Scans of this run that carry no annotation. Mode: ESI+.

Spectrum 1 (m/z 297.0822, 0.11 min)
strong (>30%): 93.9402 279.8867 281.0500 283.0303

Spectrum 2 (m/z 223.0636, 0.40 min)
strong (>30%): 149.0233 177.0547 223.0635
medium (5-30%): 58.0657 67.9149 147.9819 149.9605 165.0548 190.9247

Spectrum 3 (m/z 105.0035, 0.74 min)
strong (>30%): 105.0036
medium (5-30%): 68.9826 86.9930
weak (<5%): 54.6365 60.4364 69.1394 97.6296

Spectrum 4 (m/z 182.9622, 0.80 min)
strong (>30%): 134.9988 153.0094 162.9937
medium (5-30%): 135.9997 144.9829 154.0102 154.9672 163.9945 172.9780
weak (<5%): 68.9832 84.0811 84.9599 98.9783 105.0035 105.0337 108.9634 113.9638 116.9881 123.0140 126.9733 155.9691 159.0505 173.9791 177.0092 181.0041 182.9634

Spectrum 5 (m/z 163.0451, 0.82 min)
strong (>30%): 84.9601 145.0346
medium (5-30%): 102.9705 105.0036 105.9351 107.0011 120.9809 121.0166 123.9455 131.0190 135.0504 149.0112 149.0295 163.0449
weak (<5%): 55.9349 70.0655 84.0811 90.9480 106.0044 117.0399 121.0349 125.0117 130.0167 134.9960 138.9910 139.0269 146.0358 153.0061

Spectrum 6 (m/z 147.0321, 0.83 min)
strong (>30%): 86.9931 105.0035 119.0191
medium (5-30%): 68.9827 106.0042 123.0139 132.9982 137.0296 147.0319
weak (<5%): 69.9834 84.0812 84.9602 87.9938 91.0244 101.0088 101.0712 107.0014 109.0347 114.9878 118.0411 120.0198 124.0144 128.0193 129.0208 130.0977 133.9993 136.0513 137.0467

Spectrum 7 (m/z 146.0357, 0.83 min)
strong (>30%): 86.9931 105.0035 119.0191
medium (5-30%): 68.9827 117.0398 118.0413 123.0140 128.0192 132.9982 135.0502 136.0514 137.0296 146.0370
weak (<5%): 66.0935 84.0812 84.9602 87.9938 91.0245 99.0295 100.0249 101.0087 106.0045 107.0011 109.0348 110.0091 114.9880 129.0209 137.0466

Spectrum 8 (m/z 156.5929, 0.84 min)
strong (>30%): 105.0035 123.0139 128.0193
medium (5-30%): 68.9827 86.9931 100.0246 110.0088 110.0715 118.0351 129.0203 146.0298 147.0139
weak (<5%): 60.0563 70.0656 82.0142 101.0254 106.0042 119.0190 119.0358 124.0146 132.9980 137.0294 142.0350 147.0309 151.0088 151.0345

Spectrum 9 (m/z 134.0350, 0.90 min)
strong (>30%): 86.9930 105.0034 119.0190
medium (5-30%): 68.9826 87.9937 88.9905 91.0243 106.0041 107.0010 120.0198 123.0138 124.0147
weak (<5%): 58.9984 69.9833 70.9801 77.0087 84.9600 101.0085 109.0348 121.0164 125.0112 128.0192

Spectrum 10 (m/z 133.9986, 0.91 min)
strong (>30%): 86.9930 105.0034 119.0190
medium (5-30%): 68.9826 69.9834 87.9936 88.9906 106.0041 107.0011 120.0198 123.0139
weak (<5%): 58.9985 70.9801 77.0087 84.9600 91.0243 101.0086 109.0348 121.0165 124.0147 125.0111 128.0193 133.9991

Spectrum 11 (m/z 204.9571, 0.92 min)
strong (>30%): 90.9769
weak (<5%): 66.0486 84.0811 128.0704 129.1024 130.0860 145.0972 165.9920 188.1033 193.9874 194.9837

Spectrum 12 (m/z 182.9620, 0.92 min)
strong (>30%): 134.9988 153.0093 162.9936
medium (5-30%): 135.9996 154.0100 163.9943 172.9778
weak (<5%): 84.0811 84.9600 105.0035 105.0337 108.9633 116.9885 123.0140 126.9729 131.9743 144.9830 149.0660 154.9669 155.9692 158.0151 159.0506 159.9685 167.0246 173.9788 177.0096 181.0043 182.9631

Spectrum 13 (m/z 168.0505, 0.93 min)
strong (>30%): 145.0347 163.0452
medium (5-30%): 84.0813 105.0035 117.0399 128.0192 135.0503 146.0379
weak (<5%): 68.9831 74.0607 84.9602 86.9931 99.0294 99.0443 100.0247 107.0013 117.0547 121.0168 123.0141 125.0112 127.0243 129.1021 134.9955 136.0511 153.0064 159.0504 164.0472 168.0508

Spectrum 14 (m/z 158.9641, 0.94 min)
strong (>30%): 90.9770 117.0398 135.0502 145.0346
medium (5-30%): 86.9930 105.0035 106.0043 107.0010 123.0139 125.0113 128.0192 130.0169 149.0660
weak (<5%): 84.9602 87.9938 88.9906 99.0295 102.0221 119.0187 120.0326 124.0146 127.0240 131.0189 131.0556 136.0515 146.0379 148.0271 149.0297

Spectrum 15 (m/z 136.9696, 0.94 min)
strong (>30%): 105.0035 119.0191
medium (5-30%): 68.9827 86.9931 101.0086 120.0202 123.0140
weak (<5%): 81.0701 84.0811 84.9598 88.9902 91.0245 95.0857 106.0045 107.0011 109.0351

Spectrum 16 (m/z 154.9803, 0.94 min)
strong (>30%): 100.0246 110.0715 128.0193
medium (5-30%): 86.9931 105.0035 110.0089 118.0350 123.0139 146.0298
weak (<5%): 68.9827 81.0703 82.0142 83.0608 93.0453 95.0607 95.0857 111.0742 132.9981 134.9991 138.0660 142.0349 145.0710 151.0086 151.0358 153.0095

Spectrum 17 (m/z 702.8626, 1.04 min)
strong (>30%): 226.9514
medium (5-30%): 90.9770 158.9640 294.9387 362.9262 430.9138
weak (<5%): 227.9545

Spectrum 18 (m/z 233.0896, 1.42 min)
strong (>30%): 186.0760 200.0917
medium (5-30%): 140.0705 152.0705 168.0654 182.0811
weak (<5%): 122.0601 138.0549 139.0389 150.0552 156.0653 164.0704 170.0811 180.0655 184.0601 187.0836 188.0916 201.0952 216.0865 217.0945

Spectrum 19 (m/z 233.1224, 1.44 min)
strong (>30%): 186.0759 200.0916
medium (5-30%): 140.0706 152.0705 168.0653 182.0811
weak (<5%): 122.0600 126.0316 138.0539 139.0388 156.0653 164.0704 180.0655 187.0838 188.0915 201.0953 216.0861 217.0941

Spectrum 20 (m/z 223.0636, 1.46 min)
strong (>30%): 149.0233 177.0543 223.0638
medium (5-30%): 67.9203 70.9629 86.0968 141.0545 147.9820 165.0551

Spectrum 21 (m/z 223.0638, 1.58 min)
strong (>30%): 149.0236 177.0546 223.0640
medium (5-30%): 52.0112 58.0658 67.9182 67.9214 133.0007 165.0548 176.1522 188.1184

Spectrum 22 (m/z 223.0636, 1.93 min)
strong (>30%): 149.0233 177.0546 223.0633
medium (5-30%): 57.0705 126.0369 127.0389 134.1031 139.0053 141.0540 165.0546 178.1223 194.1618

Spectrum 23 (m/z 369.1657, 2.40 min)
strong (>30%): 105.0701 122.0965
medium (5-30%): 123.0999
weak (<5%): 71.1054

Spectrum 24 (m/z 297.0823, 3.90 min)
strong (>30%): 65.9141 159.0313 281.0500 283.0294

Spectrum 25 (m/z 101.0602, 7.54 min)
strong (>30%): 65.0495
medium (5-30%): 50.6540 50.9056 61.8648 65.7915 74.9533 97.6268 97.6324

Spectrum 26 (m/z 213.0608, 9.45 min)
strong (>30%): 105.0035 123.0139
medium (5-30%): 55.9350 68.9826 86.9931 106.0044 165.9707 213.0613
weak (<5%): 72.9376 81.0703 90.9481 124.0145 138.9790 183.9819 184.9863 194.2200 203.0768

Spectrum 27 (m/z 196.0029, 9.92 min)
strong (>30%): 138.0661
medium (5-30%): 110.0714
weak (<5%): 139.0702

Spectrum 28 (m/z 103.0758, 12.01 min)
strong (>30%): 64.8532
medium (5-30%): 55.5517 62.4791 64.8496 73.2601 97.6279

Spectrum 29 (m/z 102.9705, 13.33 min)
strong (>30%): 64.8490
medium (5-30%): 54.0642 55.6888 55.9398 57.8822 63.4871 79.0882 97.6267 97.6332

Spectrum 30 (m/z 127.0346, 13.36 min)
strong (>30%): 98.9845
medium (5-30%): 84.9601 113.0192
weak (<5%): 55.9349 56.9654 67.0548 69.0704 71.0495 81.0702 85.0650 102.9707 109.1016 116.9947 120.9807 127.0344

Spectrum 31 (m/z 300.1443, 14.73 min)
strong (>30%): 300.1446
weak (<5%): 71.0857 89.0602 106.0659 192.1270 232.2007 282.1343 283.1755 284.8426

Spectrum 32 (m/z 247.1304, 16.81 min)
strong (>30%): 219.0570
medium (5-30%): 59.9287 128.0704 159.0212 183.1155 203.1071 220.0606 247.1310

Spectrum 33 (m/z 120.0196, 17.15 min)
strong (>30%): 91.0546 105.0035
medium (5-30%): 77.0088 84.9600 86.9931 87.9940 88.9531 91.0243 106.0041 106.9630 107.0010 120.0203
weak (<5%): 55.9349 56.0813 60.9581 68.9827 76.9977 92.0584 97.0082 99.0440 107.0076 111.0231

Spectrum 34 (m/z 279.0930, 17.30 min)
strong (>30%): 279.0935
medium (5-30%): 149.0235 247.1304
weak (<5%): 57.0704 150.0268 219.0573 247.1043 248.1337

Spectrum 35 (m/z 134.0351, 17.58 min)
strong (>30%): 84.9601 105.0035 119.0190 123.0139
medium (5-30%): 68.9826 86.9931 91.0242 102.9704 106.0042 107.0011 120.0197 120.9810 121.0166 124.0146
weak (<5%): 56.9654 73.0651 77.0087 87.9936 88.0220 88.9906 90.9480 92.0250 101.0085 105.0701 107.0857 109.0348 125.0116 128.0193

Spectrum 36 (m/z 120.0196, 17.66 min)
strong (>30%): 91.0547 105.0035 106.0043
medium (5-30%): 55.9351 68.9826 84.9602 86.9559 86.9931 87.9939 88.9529 92.0580 102.9709 106.9633 107.0009
weak (<5%): 56.9849 77.0088 80.9265 87.9562 88.9905 120.0202

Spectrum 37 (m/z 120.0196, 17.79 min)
strong (>30%): 91.0545 105.0035 106.0043
medium (5-30%): 68.9826 84.9600 86.9931 87.9940 88.9528 88.9907 92.0578 102.9704 107.0009 111.0236 120.0199
weak (<5%): 55.9349 60.9585 86.9562 88.0784 91.0240 106.9635 109.0349

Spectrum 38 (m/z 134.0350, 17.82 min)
strong (>30%): 84.9601 105.0036 119.0191 123.0140
medium (5-30%): 68.9827 86.9931 91.0245 102.9706 106.0043 107.0012 120.0199 120.9810 121.0164 124.0150
weak (<5%): 56.9655 67.0654 69.9834 73.0653 77.0088 87.9938 88.0221 88.9909 90.9481 95.0194 101.0088 109.0350 125.0116 128.0193

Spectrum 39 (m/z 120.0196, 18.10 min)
strong (>30%): 88.9530 91.0546 105.0036 106.0041
medium (5-30%): 58.9983 60.9583 68.9825 84.9602 86.9930 92.0577 106.9631 107.0010 120.0198
weak (<5%): 50.9048 82.9771 91.0245 102.9703

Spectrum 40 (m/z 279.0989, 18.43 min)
strong (>30%): 149.0234 279.0992
medium (5-30%): 57.0704
weak (<5%): 69.0339 91.0543 93.0701 117.0700 129.1019 150.0262 167.0335 177.0780

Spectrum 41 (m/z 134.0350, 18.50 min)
strong (>30%): 84.9601 105.0036 119.0191 123.0140
medium (5-30%): 68.9827 86.9931 87.9937 91.0245 102.9706 106.0043 107.0011 120.0200 120.9811 121.0165 124.0148
weak (<5%): 56.9653 69.9834 73.0653 77.0089 88.0219 88.9906 90.9482 95.0192 101.0087 105.0703 109.0349 125.0116 128.0193

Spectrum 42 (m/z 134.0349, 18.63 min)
strong (>30%): 84.9601 105.0035 119.0190 123.0139
medium (5-30%): 68.9826 86.9931 87.9937 91.0243 102.9705 106.0042 107.0011 120.0198 120.9810 121.0165 124.0150
weak (<5%): 69.9834 73.0652 77.0088 88.0219 88.9907 95.0191 101.0085 104.9484 105.0702 107.0857 109.0347 125.0110 128.0193

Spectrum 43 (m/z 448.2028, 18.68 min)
strong (>30%): 147.0804 403.1456
medium (5-30%): 148.0835 283.0517 359.1554 404.1496
weak (<5%): 149.0233 157.1012 284.0565 448.2008

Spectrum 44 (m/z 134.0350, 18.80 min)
strong (>30%): 84.9601 105.0036 119.0191 123.0140
medium (5-30%): 68.9827 86.9931 91.0244 102.9706 106.0043 107.0012 120.0199 120.9810 121.0165 124.0149
weak (<5%): 56.9654 69.9836 73.0653 77.0088 87.9939 88.0219 88.9905 90.9482 95.0192 101.0085 105.0701 109.0349 125.0111 128.0197

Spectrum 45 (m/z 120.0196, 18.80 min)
strong (>30%): 91.0546 105.0036 106.0042
medium (5-30%): 84.9599 86.9930 87.9939 88.9530 91.0243 92.0581 102.9704 106.9636 107.0012 111.0238 120.0203
weak (<5%): 68.9825 86.9561

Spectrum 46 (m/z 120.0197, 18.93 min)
strong (>30%): 91.0545 105.0035
medium (5-30%): 68.9826 84.9601 86.9558 86.9932 87.9938 88.9529 106.0041 106.9632 107.0010 120.0201
weak (<5%): 56.9652 69.9837 74.9290 91.0243 92.0579 102.9707 106.9855

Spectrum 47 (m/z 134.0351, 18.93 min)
strong (>30%): 84.9601 105.0035 119.0190 123.0139
medium (5-30%): 68.9826 86.9931 91.0243 102.9705 106.0042 107.0011 120.0198 120.9809 124.0148
weak (<5%): 69.9834 72.9373 73.0653 77.0088 87.9937 88.0220 88.9906 90.9480 101.0085 104.9484 107.0858 109.0348 121.0165 125.0113 128.0193

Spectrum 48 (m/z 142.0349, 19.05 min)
strong (>30%): 72.9376 84.9601 100.0247 105.0036 113.9639 118.0352 128.0194 131.9744
medium (5-30%): 56.9429 82.0142 86.9932 90.9480 102.9705 108.9587 110.0089 113.0192 119.0191 123.0139 127.0348 129.0205
weak (<5%): 55.0549 68.9827 69.0704 95.0859 97.1014 99.0035 136.9529 137.0293

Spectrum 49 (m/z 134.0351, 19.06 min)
strong (>30%): 84.9602 105.0036 119.0191 123.0140
medium (5-30%): 68.9827 86.9931 87.9938 91.0245 102.9706 106.0043 107.0012 120.0199 120.9811 121.0166 124.0147
weak (<5%): 56.9654 69.9835 73.0654 77.0090 88.0219 88.9906 95.0193 101.0085 105.0702 107.0858 109.0348 125.0112 128.0191

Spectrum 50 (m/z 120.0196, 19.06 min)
strong (>30%): 91.0546 105.0036
medium (5-30%): 68.9826 84.9602 86.9932 87.9939 88.9529 92.0580 106.0044 106.9635 107.0011 111.0231 120.0198
weak (<5%): 55.9348 58.9221 60.9580 91.0245 102.9706

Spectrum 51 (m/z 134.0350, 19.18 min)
strong (>30%): 84.9601 105.0036 119.0191 123.0140
medium (5-30%): 68.9827 86.9931 91.0244 102.9705 106.0043 107.0011 120.0200 120.9810 121.0167 124.0148
weak (<5%): 69.9835 73.0652 77.0090 87.9937 88.0220 88.9907 90.9481 92.0253 101.0085 104.9482 105.0702 109.0349 125.0113 128.0193

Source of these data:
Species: Pavona decussata
MS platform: ThermoTM Q-ExactiveTM mass spectrometer
Preparation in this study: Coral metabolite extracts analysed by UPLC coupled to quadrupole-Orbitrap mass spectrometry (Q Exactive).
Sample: material: coral
Data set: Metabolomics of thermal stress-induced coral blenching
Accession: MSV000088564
